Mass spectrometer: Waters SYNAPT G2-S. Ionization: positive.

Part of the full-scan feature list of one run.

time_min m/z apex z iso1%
0.19 127.040 2.7e2 - -
0.28 116.974 5.2e2 - -
0.32 116.976 4.4e2 - -
0.41 129.139 1.5e3 - -
0.43 470.269 1.6e3 - -
0.43 308.217 1.3e3 - -
0.44 102.021 1.6e3 - -
0.46 144.992 4.8e3 - -
0.46 124.036 4.0e3 - -
0.46 126.973 2.6e3 - -
0.46 170.928 1.6e3 - -
0.46 251.160 1.3e3 - -
0.46 125.986 8.3e2 - -
0.48 273.143 2.1e3 - -
0.48 291.155 1.7e3 - -
0.53 132.102 3.9e3 - -
0.53 151.626 1.9e3 - -
0.53 100.076 4.8e2 - -
0.55 146.118 3.8e3 - -
0.55 141.066 2.5e3 - -
0.55 157.061 1.4e3 - -
0.55 175.071 8.8e2 - -
0.57 132.066 5.1e3 - -
0.57 110.072 4.2e3 - -
0.57 171.077 4.1e3 - -
0.57 129.102 3.5e3 - -
0.57 152.082 3.0e3 - -
0.57 325.113 2.8e3 - -
0.57 174.076 2.7e3 - -
0.57 453.125 2.6e3 - -
0.57 156.077 2.5e3 - -
0.57 174.112 2.4e3 - -
0.57 102.055 1.9e3 - -
0.57 145.050 1.8e3 - -
0.57 292.102 1.7e3 - -
0.57 125.071 1.6e3 - -
0.57 362.096 1.6e3 - -
0.57 205.082 1.5e3 - -
0.57 277.090 1.5e3 - -
0.57 163.060 1.4e3 - -
